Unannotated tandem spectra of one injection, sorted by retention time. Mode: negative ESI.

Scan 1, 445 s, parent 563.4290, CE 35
50-100%: 563.4295. 4-15%: 293.1381	100.9329	158.9746	441.2496	164.0831	249.1481	352.8579. 0-4%: 126.9853	162.9241	84.1082	411.4434.

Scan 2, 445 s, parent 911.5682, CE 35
50-100%: 112.9848	715.5718. 15-50%: 860.9352	730.8979	771.5206	362.9595	199.1612	149.8866	163.9985	149.9892	150.1927. 4-15%: 95.0035.

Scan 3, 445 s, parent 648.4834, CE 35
50-100%: 602.4878	570.4520	612.3907. 15-50%: 480.2956	122.9487	432.4876	544.5737.

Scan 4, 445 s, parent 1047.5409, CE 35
50-100%: 112.9850	851.9586	948.4700	416.7278	184.0231	438.2637	346.3436	179.0578	440.9908	175.2047	171.0262	133.1375.

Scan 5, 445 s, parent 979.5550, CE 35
50-100%: 112.9848. 15-50%: 399.7872	839.7049	225.9366	351.7359	616.5619	248.9589	730.6057	571.6985	204.8360	132.0432	101.9931.

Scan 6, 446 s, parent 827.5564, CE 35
50-100%: 621.5144	548.1312	326.1588	567.9537	767.4335	96.9594	275.1626	154.0091	100.9329	136.1520	128.9995. 15-50%: 96.9125.

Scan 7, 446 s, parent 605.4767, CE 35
50-100%: 158.9745	100.9330	115.9199. 15-50%: 559.4719	605.4789. 4-15%: 179.8126	171.0004	220.1865	162.8715	105.0004.

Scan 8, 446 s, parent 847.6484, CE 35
50-100%: 801.6440. 15-50%: 544.4822	562.4926. 4-15%: 592.5020	168.1131	186.1236	130.0863	425.2756	392.3860	801.7305. 0-4%: 381.2840	312.2635	235.1511	89.0737	558.6158.

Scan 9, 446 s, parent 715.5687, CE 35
50-100%: 208.0561	200.8156	171.0624	84.0672.

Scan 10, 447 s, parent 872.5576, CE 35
50-100%: 112.9849	787.6288	629.6669	735.4020	246.9848	567.2274	139.0577	271.6987	112.9222. 15-50%: 125.9626	91.0376.

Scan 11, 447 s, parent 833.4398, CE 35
50-100%: 833.4398	787.6309. 15-50%: 544.4825	126.9043. 4-15%: 787.4448	562.4938	102.9560	786.1295	343.3346	819.3224	436.8582	168.0422	110.1139. 0-4%: 97.1279.

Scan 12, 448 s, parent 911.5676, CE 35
50-100%: 112.9848	715.5732. 15-50%: 180.9719	691.8512	317.9372	445.0936	625.8829	803.8459	317.2163. 4-15%: 102.0796	100.9606.

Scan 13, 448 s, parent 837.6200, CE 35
50-100%: 801.6437	544.4822	803.6498	562.4934. 15-50%: 168.1131. 4-15%: 130.0864	334.1507	344.7574	258.2381	113.9259	115.9235	101.0512	103.9920.

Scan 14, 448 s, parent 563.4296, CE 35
50-100%: 563.4279	100.9331	158.9752	91.1287	451.0699	501.3332	286.0663	265.8131	164.0977	104.0712. 15-50%: 535.8914.

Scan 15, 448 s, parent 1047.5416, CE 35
50-100%: 112.9849	936.1682	567.9200	920.2463	323.8643. 15-50%: 129.0642	113.0524.

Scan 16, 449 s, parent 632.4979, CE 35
50-100%: 632.4983. 15-50%: 586.4923. 4-15%: 439.2666	83.0972	104.9759.

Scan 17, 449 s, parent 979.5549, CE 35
50-100%: 112.9848	609.7587	607.7482	230.8530	344.3654	307.6781. 15-50%: 144.8724	250.8113	174.0263	122.8297	122.8349	131.9229	116.0185.

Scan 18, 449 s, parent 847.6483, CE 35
50-100%: 801.6430. 15-50%: 544.4818	562.4919	592.5022. 4-15%: 168.1130	130.0864	425.2744	392.3873. 0-4%: 186.1236	461.4085	312.2635.

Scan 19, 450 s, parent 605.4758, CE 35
50-100%: 605.4766	158.9745. 15-50%: 559.4700	100.9329	115.9200. 4-15%: 497.4332	373.8931	229.0719	309.0324	122.8352	161.8560	243.8309	79.9101.

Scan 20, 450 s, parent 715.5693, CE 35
50-100%: 578.5437	490.4979	263.0304	506.4138	267.0957.

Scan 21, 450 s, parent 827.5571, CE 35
50-100%: 767.6026. 15-50%: 514.5771	168.0421	601.2028	704.6620	199.8155	236.7831. 4-15%: 209.1030	122.8672	103.0622	110.0288.

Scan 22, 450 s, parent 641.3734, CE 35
50-100%: 597.3695	507.3188	465.2722. 15-50%: 122.9904	184.0266	105.1393	225.8159	635.2327	387.0714	257.0243	190.2402.

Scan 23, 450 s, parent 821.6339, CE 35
50-100%: 775.6277. 15-50%: 536.4766	518.4664	566.4868. 4-15%: 130.0863	425.2742	168.1129	186.1234. 0-4%: 366.3724	435.3920	312.2640	771.5690	282.2511	361.6833.

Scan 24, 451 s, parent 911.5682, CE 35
50-100%: 715.5731	112.9848	540.1058	555.7548	581.2938	370.9955. 15-50%: 196.9315	251.8289	319.3959	164.9085.

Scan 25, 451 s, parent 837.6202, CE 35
50-100%: 802.6470. 15-50%: 563.4946	545.4845	255.2312	420.2940. 4-15%: 562.4926	544.4823	419.2905	256.2346	591.6010	318.6586	678.2524	796.0974	385.4096	172.0424	168.1133	122.8540. 0-4%: 89.9591.

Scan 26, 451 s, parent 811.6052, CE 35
50-100%: 775.6287	811.6046. 15-50%: 536.4774	518.4669	566.4880. 4-15%: 130.0864	168.1133	186.1236	425.2723. 0-4%: 366.3735	435.3946	199.1806	775.6902	131.9550	144.8228	146.1046	140.1603	118.9704.

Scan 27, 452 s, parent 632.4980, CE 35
50-100%: 632.4982. 15-50%: 586.4926. 4-15%: 559.0180	225.1102	483.4187	406.4384	377.3952	627.9360	218.8022	342.1508	350.3730	85.0261.

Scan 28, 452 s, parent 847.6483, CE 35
50-100%: 801.6434. 15-50%: 544.4822	562.4923	592.5022. 4-15%: 168.1130	130.0863	186.1233	425.2740	392.3871. 0-4%: 312.2630	461.4097	801.7313	801.5559	89.0736.

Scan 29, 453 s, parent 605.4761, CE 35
50-100%: 100.9329	158.9746. 15-50%: 605.4756	115.9200	559.4705. 4-15%: 227.9534	197.2215	88.1108	364.2520	356.1548	491.1633	153.8867.

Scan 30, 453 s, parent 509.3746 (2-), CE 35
50-100%: 304.9119	173.4084. 15-50%: 174.9551	147.3131	147.3034	147.3222	147.2937. 4-15%: 441.6811	147.3323	222.8363	309.9213	258.9217	147.3404	305.7455	304.0447	342.3234	135.2637	256.1061	154.6727	147.3498	148.5143	157.5818	146.8062	154.5350	141.6195	147.2856	147.3665	152.2757	102.2230	99.2159	103.6342.

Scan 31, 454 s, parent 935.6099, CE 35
50-100%: 158.9744	100.9327	115.9199. 15-50%: 763.0643	661.7727	264.9128	566.8783	207.0387	199.8358	153.1516	176.9317.

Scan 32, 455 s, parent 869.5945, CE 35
50-100%: 252.8323	830.9308	837.4512	283.1884	112.9849	194.8190	191.9438	194.0510. 15-50%: 103.9803	105.8593	100.8602.

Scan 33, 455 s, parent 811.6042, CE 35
50-100%: 775.6288	811.6047	518.4666	536.4777. 15-50%: 566.4854. 4-15%: 168.1132	366.3734	456.2807	669.6044	491.4100	681.3751	311.7609	250.0602	140.0646	214.8609	217.0792	199.1810	162.8546	168.8215	181.9053	110.8985	115.9626	101.9694	91.0977.

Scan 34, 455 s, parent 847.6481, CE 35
50-100%: 801.6436. 15-50%: 562.4923	544.4823. 4-15%: 168.1127	592.4987	186.1230	491.3957	725.9935	557.9061	306.8893	643.5393	320.6958	115.9198	133.9809	199.1780	141.9258	120.9273	139.9282	93.0555.

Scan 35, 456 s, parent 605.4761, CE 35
50-100%: 100.9330	158.9747	115.9200. 15-50%: 561.7291	605.4730	255.9112. 4-15%: 110.8918	209.7583	293.0609	109.8791	249.9885.

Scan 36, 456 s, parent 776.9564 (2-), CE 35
50-100%: 776.9562. 15-50%: 147.3156	173.4007	173.4102	290.0867	147.3060. 4-15%: 147.3251	717.5852	1263.8214	581.1792	205.8787	669.0048	1117.0194	727.8825	147.2873	503.9516	267.5656	269.7260	604.5758	497.7618	267.0576	905.8190	147.2955	162.1576	147.3333	216.7724	179.5354	137.5010.

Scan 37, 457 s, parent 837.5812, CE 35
50-100%: 837.5852. 15-50%: 801.6434	255.2314	419.2905	544.4830	701.5565	791.6089	562.4913. 4-15%: 241.0106	216.9058	127.9769	127.0314	162.1726	148.8557	94.0467.

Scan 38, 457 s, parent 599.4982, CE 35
50-100%: 463.2716. 15-50%: 553.3239	506.3227	120.8463	134.9829	279.8391	404.7557	231.9394	129.0753.

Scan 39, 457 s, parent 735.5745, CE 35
50-100%: 125.0965	735.5778	255.2314	187.0961	714.9771	412.9783	395.0360	592.3892	200.2054	499.3604	363.9376. 15-50%: 173.8692	146.8787	179.0162	161.8040	134.9581	99.0438	110.1418	88.0117	106.0542.

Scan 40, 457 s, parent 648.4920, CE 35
50-100%: 602.4886. 15-50%: 480.2950	357.8434	564.9907	401.6828. 4-15%: 112.9852	508.9762	234.1799	438.9240	221.8521.

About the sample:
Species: Homo sapiens
Instrument: Obitrap ID-X Tribrid
Run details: method: HILIC, negative ESI, metabolomics; clinical group: deceased body donor; decomposition stage: Skeletonised; time: 834 days post-mortem; material: tibial bone
Data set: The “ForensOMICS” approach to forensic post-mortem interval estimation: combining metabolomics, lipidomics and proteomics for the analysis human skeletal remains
